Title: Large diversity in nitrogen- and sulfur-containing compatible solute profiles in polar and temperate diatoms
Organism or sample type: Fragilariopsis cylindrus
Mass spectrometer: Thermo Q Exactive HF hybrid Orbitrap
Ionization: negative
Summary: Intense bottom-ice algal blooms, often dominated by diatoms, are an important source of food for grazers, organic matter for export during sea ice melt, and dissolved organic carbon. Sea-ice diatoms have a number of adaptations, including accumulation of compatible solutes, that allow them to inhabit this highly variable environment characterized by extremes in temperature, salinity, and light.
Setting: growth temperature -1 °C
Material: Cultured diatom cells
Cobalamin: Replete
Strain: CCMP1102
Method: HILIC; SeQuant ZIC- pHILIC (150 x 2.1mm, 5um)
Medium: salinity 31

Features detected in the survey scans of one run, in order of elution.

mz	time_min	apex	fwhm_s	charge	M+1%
202.073	15.87	1.8e5	15	-	-
94.029	15.87	1.4e5	7	-	-
132.983	15.89	2.5e5	38	-	-
110.035	15.91	4.8e5	11	-	-
65.997	15.91	3.7e5	37	-	-
149.046	15.91	3.2e5	12	-	-
93.008	15.91	2.7e5	35	-	-
108.056	15.91	2.0e5	10	-	-
216.089	15.91	1.9e5	14	-	-
166.061	15.91	1.8e5	16	-	-
165.077	15.91	1.7e5	8	-	-
76.987	15.91	1.7e5	10	-	-
113.035	15.91	1.5e5	7	-	-
123.019	15.91	1.5e5	8	-	-
119.024	15.91	1.5e5	27	-	-
213.088	15.91	1.5e5	14	-	-
84.019	15.91	1.4e5	9	-	-
72.008	15.91	1.4e5	21	-	-
133.059	15.91	1.3e5	19	-	-
88.003	15.91	9.5e4	8	-	-
71.013	15.92	1.3e5	13	-	-
172.062	15.95	1.9e5	25	-	-
135.055	15.95	1.8e5	20	-	-
146.035	15.95	1.8e5	16	-	-
164.046	15.95	1.5e5	18	-	-
110.043	15.95	1.4e5	13	-	-
61.115	15.97	5.1e5	6	-	-
122.035	15.98	6.4e5	12	-	-
66.009	15.98	6.0e5	12	-	-
134.071	15.98	2.3e5	10	-	-
190.073	15.98	1.7e5	27	-	-
61.017	16.03	6.6e5	6	-	-
61.115	16.04	4.4e5	8	-	-
60.979	16.04	2.6e5	19	-	-
227.428	16.07	1.9e5	8	-	-
143.107	16.07	1.2e5	5	-	-
133.013	16.07	1.2e5	21	-	-
191.070	16.10	8.7e4	9	-	-
209.030	16.13	2.1e5	23	-	-
61.009	16.13	1.8e5	11	-	-
405.091	16.13	1.1e5	9	-	-
61.010	16.15	1.5e5	14	-	-
149.008	16.15	1.5e5	21	-	-
172.957	16.15	1.5e5	59	-	-
135.055	16.16	1.1e5	7	-	-
303.153	16.18	3.7e5	28	-	-
61.027	16.18	3.1e5	58	-	-
285.155	16.18	2.3e5	31	-	-
171.074	16.18	1.9e5	26	-	-
61.005	16.19	2.8e5	37	-	-
171.062	16.19	2.6e5	24	-	-
132.029	16.19	7.9e4	8	-	-
215.074	16.21	2.7e5	40	-	-
205.050	16.21	1.8e5	35	-	-
72.008	16.21	1.0e5	7	-	-
283.637	16.21	9.0e4	14	-	-
189.073	16.22	3.7e5	46	-	-
343.145	16.22	1.4e5	25	-	-
227.427	16.25	2.3e5	46	-	-
171.011	16.25	1.6e5	46	-	-
132.079	16.25	1.4e5	14	-	-
137.940	16.25	1.3e5	23	-	-
61.115	16.27	5.4e5	26	-	-
120.019	16.28	9.3e4	12	-	-
237.124	16.30	1.7e5	43	-	-
136.051	16.33	6.3e5	7	-	-
166.054	16.33	1.7e5	68	-	-
166.061	16.33	1.3e5	6	-	-
72.992	16.33	1.2e5	5	-	-
173.083	16.33	1.2e5	14	-	-
140.046	16.33	1.2e5	12	-	-
60.957	16.37	3.2e5	37	-	-
61.027	16.37	2.7e5	11	-	-
108.019	16.39	2.3e5	9	-	-
149.046	16.39	2.1e5	9	-	-
229.065	16.40	2.6e5	38	-	-
115.039	16.40	1.3e5	10	-	-
206.163	16.42	1.1e5	10	-	-
283.637	16.42	1.0e5	10	-	-
123.901	16.44	9.9e4	12	-	-
60.973	16.45	1.3e5	16	-	-
339.904	16.45	9.9e4	5	-	-
61.036	16.47	2.8e5	71	-	-
135.055	16.47	1.1e5	11	-	-
131.035	16.48	6.5e5	10	-	-
82.040	16.48	6.0e5	4	-	-
150.066	16.48	5.3e5	5	-	-
110.035	16.48	4.9e5	5	-	-
107.024	16.48	4.4e5	4	-	-
162.066	16.48	3.1e5	6	-	-
137.035	16.48	2.6e5	13	-	-
127.050	16.48	1.6e5	6	-	-
100.039	16.48	1.5e5	7	-	-
108.056	16.48	1.1e5	19	-	-
247.064	16.53	1.0e5	9	-	-
225.004	16.53	7.0e4	6	-	-
61.027	16.54	3.2e5	37	-	-
191.093	16.54	9.2e4	6	-	-
159.067	16.57	5.2e5	4	-	-
108.019	16.57	5.1e5	5	-	-
90.009	16.57	5.1e5	6	-	-
95.024	16.57	4.9e5	6	-	-
107.024	16.57	4.8e5	6	-	-
175.062	16.57	4.5e5	10	-	-
93.008	16.57	4.4e5	6	-	-
65.997	16.57	4.2e5	5	-	-
99.019	16.57	3.7e5	6	-	-
177.078	16.57	3.4e5	7	-	-
187.062	16.57	3.0e5	20	-	-
161.046	16.57	2.6e5	6	-	-
146.071	16.57	2.6e5	21	-	-
160.062	16.57	2.0e5	9	-	-
110.043	16.57	2.0e5	10	-	-
94.029	16.57	2.0e5	5	-	-
116.024	16.57	1.9e5	12	-	-
160.051	16.57	1.9e5	7	-	-
202.073	16.57	1.9e5	14	-	-
113.034	16.57	1.9e5	5	-	-
150.030	16.57	1.8e5	6	-	-
173.046	16.57	1.7e5	7	-	-
152.046	16.57	1.7e5	7	-	-
96.056	16.57	1.7e5	21	-	-
161.082	16.57	1.7e5	7	-	-
190.073	16.59	2.5e5	12	-	-
249.970	16.60	1.4e5	23	-	-
60.958	16.62	2.1e5	6	-	-
112.039	16.65	2.1e5	61	-	-
115.075	16.65	1.2e5	30	-	-
206.163	16.65	8.1e4	7	-	-
61.005	16.66	2.4e5	15	-	-
101.060	16.66	1.1e5	15	-	-
60.869	16.68	5.2e5	15	-	-
213.088	16.68	1.2e5	12	-	-
157.015	16.70	7.2e5	599	-	-
115.039	16.70	1.5e5	12	-	-
112.998	16.70	1.1e5	11	-	-
238.892	16.71	5.3e5	10	-	-
78.958	16.71	1.6e5	9	-	-
61.017	16.73	4.6e5	38	-	-
95.979	16.73	1.1e5	5	-	-
118.941	16.74	4.1e5	16	-	-
98.955	16.77	1.3e5	17	-	-
115.075	16.80	9.9e4	9	-	-
118.040	16.82	7.2e5	5	-	-
66.009	16.82	6.6e5	6	-	-
171.067	16.82	6.3e5	6	-	-
123.055	16.82	5.8e5	4	-	-
90.009	16.82	5.8e5	5	-	-
175.062	16.82	5.6e5	6	-	-
95.024	16.82	5.5e5	9	-	-
133.051	16.82	5.1e5	5	-	-
189.078	16.82	4.5e5	7	-	-
186.078	16.82	4.4e5	11	-	-
162.067	16.82	4.0e5	21	-	-
147.067	16.82	3.9e5	6	-	-
108.019	16.82	3.9e5	6	-	-
144.056	16.82	3.7e5	25	-	-
146.071	16.82	3.6e5	6	-	-
177.077	16.82	3.4e5	5	-	-
93.008	16.82	3.2e5	9	-	-
173.083	16.82	2.9e5	6	-	-
111.019	16.82	2.9e5	5	-	-
198.078	16.82	2.8e5	10	-	-
108.056	16.82	2.7e5	7	-	-
202.073	16.82	2.6e5	6	-	-
166.061	16.82	2.5e5	10	-	-
152.046	16.82	2.5e5	12	-	-
173.046	16.82	2.3e5	25	-	-
117.019	16.82	2.1e5	7	-	-
134.071	16.82	1.8e5	27	-	-
123.019	16.82	1.7e5	20	-	-
210.078	16.82	1.7e5	18	-	-
138.030	16.82	1.6e5	14	-	-
87.019	16.82	1.6e5	63	-	-
110.024	16.82	1.4e5	19	-	-
148.952	16.82	1.1e5	6	-	-
191.093	16.82	1.1e5	7	-	-
72.992	16.83	1.4e5	22	-	-
228.070	16.83	9.7e4	5	-	-
100.003	16.83	8.8e4	7	-	-
143.107	16.85	1.3e5	6	-	-
171.011	16.87	1.7e5	30	-	-
214.080	16.88	2.4e5	9	-	-
95.979	16.90	1.5e5	11	-	-
84.019	16.90	9.9e4	8	-	-
60.869	16.93	5.1e5	18	-	-
61.115	16.93	5.0e5	33	-	-
133.059	16.93	1.5e5	18	-	-
89.013	16.94	2.0e5	20	-	-
115.029	16.94	1.2e5	6	-	-
200.094	16.94	1.0e5	7	-	-
60.957	16.96	2.5e5	18	-	-
172.062	16.99	2.7e5	32	-	-
135.055	16.99	1.7e5	11	-	-
183.067	16.99	1.7e5	19	-	-
156.056	16.99	1.5e5	17	-	-
164.046	16.99	1.3e5	8	-	-
228.089	16.99	1.2e5	8	-	-
171.062	16.99	1.1e5	8	-	-
60.974	17.01	1.9e5	13	-	-
190.974	17.01	8.2e4	10	-	-
82.029	17.02	6.8e5	7	-	-
107.024	17.02	6.8e5	5	-	-
61.017	17.02	5.9e5	23	-	-
82.040	17.02	5.7e5	5	-	-
65.997	17.02	5.6e5	14	-	-
111.055	17.02	4.2e5	8	-	-
97.040	17.02	3.7e5	5	-	-
121.040	17.02	3.7e5	20	-	-
113.035	17.02	1.7e5	5	-	-
178.062	17.02	1.3e5	12	-	-
132.085	17.02	8.5e4	6	-	-
150.030	17.04	1.3e5	26	-	-
157.012	17.04	1.1e5	12	-	-
88.003	17.04	9.5e4	7	-	-
259.023	17.07	1.4e5	26	-	-
134.035	17.08	6.9e5	4	-	-
160.051	17.08	2.9e5	16	-	-
116.024	17.08	2.5e5	9	-	-
213.073	17.08	2.4e5	7	-	-
96.056	17.08	1.6e5	8	-	-
174.078	17.08	1.3e5	15	-	-
120.056	17.10	6.7e5	17	-	-
131.035	17.10	6.7e5	4	-	-
122.035	17.10	6.5e5	8	-	-
157.051	17.10	5.8e5	4	-	-
133.051	17.10	5.0e5	5	-	-
61.027	17.10	3.2e5	12	-	-
119.024	17.10	3.0e5	15	-	-
61.036	17.10	2.9e5	21	-	-
146.035	17.10	2.8e5	13	-	-
133.040	17.10	2.7e5	14	-	-
216.089	17.10	2.5e5	23	-	-
184.062	17.10	1.9e5	12	-	-
100.039	17.10	1.5e5	25	-	-
72.992	17.10	1.3e5	11	-	-
60.979	17.15	2.8e5	19	-	-
249.970	17.15	1.4e5	40	-	-
112.998	17.15	1.0e5	8	-	-
61.017	17.21	4.1e5	7	-	-
229.066	17.21	1.1e5	12	-	-
337.906	17.22	1.7e5	36	-	-
191.019	17.24	9.7e4	8	-	-
165.040	17.25	1.2e5	14	-	-
171.011	17.27	1.6e5	39	-	-
172.957	17.27	1.1e5	11	-	-
114.935	17.29	1.7e5	44	-	-
61.007	17.29	1.3e5	8	-	-
89.013	17.30	1.7e5	7	-	-
206.952	17.32	1.2e5	14	-	-
72.992	17.35	1.4e5	11	-	-
61.027	17.37	3.3e5	20	-	-
61.017	17.37	2.7e5	17	-	-
98.955	17.37	1.4e5	35	-	-
101.060	17.37	1.1e5	12	-	-
108.039	17.37	9.3e4	9	-	-
213.074	17.38	2.3e5	8	-	-
228.070	17.38	8.7e4	16	-	-
137.940	17.40	1.4e5	14	-	-
188.954	17.43	1.0e5	10	-	-
88.003	17.45	1.5e5	11	-	-
61.115	17.46	5.5e5	16	-	-
60.869	17.46	5.1e5	25	-	-
110.024	17.46	1.4e5	20	-	-
138.030	17.46	9.8e4	8	-	-
227.424	17.48	2.1e5	16	-	-
191.019	17.48	1.0e5	17	-	-
61.005	17.49	3.1e5	19	-	-
67.029	17.49	2.0e5	12	-	-
146.035	17.49	1.9e5	11	-	-
116.024	17.49	1.6e5	15	-	-
96.056	17.49	1.5e5	16	-	-
113.035	17.49	1.5e5	13	-	-
134.981	17.49	1.4e5	30	-	-
133.059	17.49	1.3e5	7	-	-
228.089	17.49	1.3e5	7	-	-
164.082	17.49	1.3e5	10	-	-
165.077	17.49	1.2e5	11	-	-
190.974	17.49	1.2e5	24	-	-
173.046	17.51	1.5e5	19	-	-
119.060	17.51	1.3e5	11	-	-
176.932	17.54	1.2e5	10	-	-
91.021	17.54	9.8e4	13	-	-
112.984	17.54	8.2e4	5	-	-
213.073	17.56	2.2e5	8	-	-
61.027	17.57	3.1e5	26	-	-
110.043	17.57	1.9e5	3	-	-
238.949	17.57	1.5e5	29	-	-
137.940	17.57	1.3e5	7	-	-
186.078	17.59	3.4e5	21	-	-
166.054	17.59	1.6e5	49	-	-
72.992	17.59	1.5e5	9	-	-
214.081	17.61	2.7e5	6	-	-
141.001	17.61	1.9e5	108	-	-
115.002	17.61	1.3e5	10	-	-
75.993	17.62	2.5e5	11	-	-
259.023	17.62	1.2e5	9	-	-
95.979	17.62	1.0e5	9	-	-
60.957	17.65	3.2e5	107	-	-
172.976	17.65	2.5e5	46	-	-
88.003	17.65	1.4e5	18	-	-
95.024	17.67	6.9e5	4	-	-
133.051	17.67	6.9e5	7	-	-
66.009	17.67	6.5e5	17	-	-
82.040	17.67	6.4e5	5	-	-
130.040	17.67	6.1e5	10	-	-
175.062	17.67	5.5e5	7	-	-
124.051	17.67	5.5e5	5	-	-
171.067	17.67	5.4e5	8	-	-
118.040	17.67	5.2e5	14	-	-
150.066	17.67	5.2e5	9	-	-
159.067	17.67	5.0e5	7	-	-
107.024	17.67	4.7e5	15	-	-
121.040	17.67	4.5e5	8	-	-
108.019	17.67	4.3e5	11	-	-
157.051	17.67	4.2e5	25	-	-
125.035	17.67	4.1e5	4	-	-
90.009	17.67	4.1e5	12	-	-
65.997	17.67	4.1e5	13	-	-
162.066	17.67	4.0e5	11	-	-
189.078	17.67	4.0e5	8	-	-
111.055	17.67	3.8e5	11	-	-
149.046	17.67	3.7e5	7	-	-
146.071	17.67	3.7e5	7	-	-
93.008	17.67	3.6e5	26	-	-
137.035	17.67	3.2e5	8	-	-
138.066	17.67	3.0e5	19	-	-
161.046	17.67	3.0e5	15	-	-
134.071	17.67	3.0e5	7	-	-
69.008	17.67	2.8e5	11	-	-
202.073	17.67	2.8e5	11	-	-
187.062	17.67	2.7e5	7	-	-
119.024	17.67	2.7e5	8	-	-
152.046	17.67	2.7e5	5	-	-
113.035	17.67	2.6e5	6	-	-
116.024	17.67	2.6e5	12	-	-
164.046	17.67	2.6e5	15	-	-
133.040	17.67	2.6e5	21	-	-
135.055	17.67	2.5e5	8	-	-
172.062	17.67	2.4e5	13	-	-
146.035	17.67	2.2e5	10	-	-
94.029	17.67	2.2e5	7	-	-
100.039	17.67	2.1e5	15	-	-
198.078	17.67	2.1e5	17	-	-
173.083	17.67	1.9e5	30	-	-
96.056	17.67	1.8e5	12	-	-
184.062	17.67	1.8e5	26	-	-
191.057	17.67	1.8e5	8	-	-
120.019	17.67	1.8e5	6	-	-
140.046	17.67	1.7e5	19	-	-
115.039	17.67	1.7e5	30	-	-
108.056	17.67	1.6e5	16	-	-
138.030	17.67	1.6e5	8	-	-
127.050	17.67	1.6e5	22	-	-
179.057	17.67	1.5e5	14	-	-
87.019	17.67	1.5e5	18	-	-
150.030	17.67	1.5e5	23	-	-
123.019	17.67	1.5e5	34	-	-
246.930	17.67	1.3e5	14	-	-
61.017	17.68	5.6e5	8	-	-
147.067	17.68	3.4e5	7	-	-
161.082	17.68	2.1e5	9	-	-
216.089	17.68	2.1e5	20	-	-
60.980	17.68	2.1e5	8	-	-
166.062	17.68	2.0e5	21	-	-
160.051	17.68	1.8e5	29	-	-
112.998	17.68	1.8e5	28	-	-
188.057	17.68	1.2e5	9	-	-
183.067	17.68	1.0e5	8	-	-
61.007	17.70	1.4e5	10	-	-
156.942	17.72	1.7e5	79	-	-
89.013	17.72	1.6e5	20	-	-
133.059	17.72	1.6e5	7	-	-
190.974	17.73	1.6e5	15	-	-
205.073	17.73	1.3e5	8	-	-
133.984	17.78	1.3e5	20	-	-
61.001	17.79	7.4e5	8	-	-
114.935	17.79	1.4e5	62	-	-
176.932	17.79	1.3e5	14	-	-
61.005	17.81	3.0e5	23	-	-
213.074	17.82	2.0e5	8	-	-
136.939	17.86	1.9e5	88	-	-
61.115	17.89	4.6e5	14	-	-
112.998	17.89	1.6e5	26	-	-
95.979	17.89	1.0e5	13	-	-
143.107	17.94	1.4e5	45	-	-
60.957	17.95	2.4e5	17	-	-
61.010	17.95	1.4e5	17	-	-
111.019	17.97	2.9e5	7	-	-
120.019	17.97	1.8e5	8	-	-
96.056	17.97	1.8e5	17	-	-
152.046	17.97	1.8e5	6	-	-
112.039	17.97	1.6e5	16	-	-
165.077	17.97	1.3e5	11	-	-
85.028	17.98	8.6e4	9	-	-
131.035	18.00	6.9e5	5	-	-
61.002	18.00	5.5e5	9	-	-
90.009	18.00	3.2e5	7	-	-
149.046	18.00	3.1e5	11	-	-
61.027	18.00	3.1e5	15	-	-
